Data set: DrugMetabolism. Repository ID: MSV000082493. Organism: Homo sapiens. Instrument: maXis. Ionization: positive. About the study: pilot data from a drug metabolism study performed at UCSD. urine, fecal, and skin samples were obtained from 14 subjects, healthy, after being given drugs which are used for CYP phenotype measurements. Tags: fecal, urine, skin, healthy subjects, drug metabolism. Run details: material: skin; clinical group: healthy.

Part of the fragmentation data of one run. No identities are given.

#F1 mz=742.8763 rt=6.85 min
87.0379 (16), 108.0808 (30), 115.0706 (19), 117.0865 (76), 137.1020 (16), 166.1269 (25), 175.1304 (100), 231.1515 (14), 233.1778 (38), 258.2018 (14), 291.2184 (31), 309.2743 (14), 367.2660 (19), 425.3116 (13), 433.3044 (12), 483.3494 (33), 484.2285 (18), 542.4117 (10), 625.9162 (12), 633.4574 (11), 661.4851 (18), 662.4860 (17)

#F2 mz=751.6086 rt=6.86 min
99.0742 (14), 101.0919 (10), 108.0804 (46), 115.0723 (18), 117.0869 (29), 137.1043 (29), 157.1196 (10), 166.1241 (31), 175.1302 (48), 186.1222 (18), 195.8016 (11), 215.1455 (26), 233.1700 (22), 253.8468 (11), 273.1938 (11), 279.1945 (13), 291.2154 (11), 317.8890 (12), 389.2521 (9), 737.5013 (11), 749.5070 (9), 751.6069 (100)

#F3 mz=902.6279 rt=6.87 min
81.0263 (4), 87.0347 (5), 115.0719 (4), 157.1167 (5), 175.1238 (5), 185.1145 (4), 233.1725 (6), 273.6945 (8), 285.0261 (4), 300.7047 (4), 389.2979 (4), 563.3832 (6), 621.4116 (7), 698.9604 (5), 854.2692 (4), 899.5840 (5), 899.6331 (11), 899.9433 (14), 900.1524 (15), 900.2698 (11), 900.6492 (9), 902.6203 (100)

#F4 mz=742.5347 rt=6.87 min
108.0660 (9), 108.0855 (17), 115.0728 (16), 117.0876 (100), 137.1013 (21), 157.1195 (9), 166.1232 (27), 173.1129 (10), 175.1320 (59), 176.1339 (17), 228.8968 (9), 233.1776 (40), 291.2144 (13), 309.2850 (12), 367.2763 (10), 591.1141 (11), 661.4863 (45), 662.4830 (15), 663.4653 (12), 681.4357 (11), 698.4822 (9), 712.0975 (10)

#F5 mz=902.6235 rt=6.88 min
159.1371 (3), 297.0632 (2), 302.1932 (2), 330.2155 (2), 349.2499 (3), 383.7782 (2), 506.3475 (3), 555.8917 (2), 563.3803 (2), 622.4294 (2), 686.9434 (2), 720.9562 (3), 737.4979 (2), 836.4573 (3), 854.6085 (2), 899.1329 (4), 899.6282 (4), 899.6739 (4), 899.9557 (3), 900.1450 (14), 900.6473 (17), 902.6221 (100)

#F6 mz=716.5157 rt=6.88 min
81.0254 (17), 99.0768 (15), 101.0905 (22), 115.1053 (21), 117.0863 (44), 157.1178 (19), 173.1520 (100), 175.1256 (16), 185.1303 (22), 206.1444 (21), 214.1518 (40), 215.1708 (15), 231.1962 (37), 233.1781 (15), 234.1793 (19), 243.1777 (36), 331.2332 (17), 467.3086 (19), 505.3073 (16), 712.5812 (25), 713.5598 (43), 714.5375 (18)

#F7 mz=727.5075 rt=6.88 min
115.1079 (4), 117.0880 (9), 146.0897 (4), 175.1588 (4), 185.1247 (5), 195.1148 (4), 267.1812 (4), 280.2635 (7), 297.8355 (4), 309.2829 (16), 310.2854 (4), 495.2708 (4), 599.4184 (4), 663.4259 (4), 664.4659 (8), 685.4385 (4), 686.4596 (5), 724.4105 (4), 725.0186 (4), 725.5916 (100), 725.8220 (5), 727.5070 (90)

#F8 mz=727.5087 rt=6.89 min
115.1055 (3), 117.0892 (2), 157.1240 (3), 158.1143 (3), 210.1248 (2), 214.1514 (5), 233.1772 (2), 247.8360 (2), 273.2076 (3), 309.2779 (11), 337.1023 (3), 496.2649 (3), 665.4670 (4), 685.4323 (7), 686.4441 (3), 724.8258 (3), 725.0242 (9), 725.1503 (2), 725.4896 (5), 725.5910 (78), 725.9471 (2), 727.5046 (100)

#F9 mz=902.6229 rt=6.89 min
115.0726 (2), 117.0873 (3), 118.0872 (2), 186.1212 (5), 206.1416 (2), 273.1861 (2), 389.2889 (2), 447.2932 (2), 470.2898 (2), 505.3358 (3), 621.4337 (2), 737.5002 (4), 770.4683 (2), 853.5902 (2), 859.0616 (2), 899.6292 (4), 899.9596 (8), 900.1425 (19), 900.3000 (7), 900.6506 (13), 900.9630 (4), 902.6194 (100)

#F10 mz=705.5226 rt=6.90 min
108.0810 (10), 115.0711 (6), 115.1091 (13), 117.0872 (40), 118.0898 (6), 137.1013 (8), 157.1174 (9), 173.1508 (14), 174.1436 (6), 175.1304 (24), 195.1472 (6), 233.1748 (14), 273.1814 (6), 283.2669 (7), 284.2638 (5), 292.2224 (5), 349.2594 (7), 365.1348 (100), 366.1429 (17), 371.2410 (5), 389.2585 (6), 467.8100 (6)

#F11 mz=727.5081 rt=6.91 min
115.1110 (3), 117.0857 (3), 173.1488 (5), 214.1561 (8), 233.1716 (2), 243.1704 (2), 272.1966 (2), 297.6869 (2), 309.2809 (7), 551.3331 (2), 607.3877 (2), 664.4532 (3), 665.4440 (2), 685.4343 (4), 686.4432 (3), 717.5280 (2), 724.8256 (3), 725.0294 (14), 725.5363 (16), 725.5889 (38), 725.9690 (2), 727.5071 (100)

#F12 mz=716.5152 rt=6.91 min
81.0260 (56), 99.0754 (13), 115.1059 (48), 117.0828 (21), 125.0916 (14), 173.1508 (100), 177.1183 (13), 185.1359 (63), 214.1547 (78), 231.1930 (30), 233.1745 (24), 243.1747 (52), 244.1860 (13), 249.1996 (15), 272.7008 (17), 286.1978 (17), 291.2210 (13), 389.2503 (30), 430.2764 (16), 447.2995 (17), 697.1732 (22), 713.5151 (15)
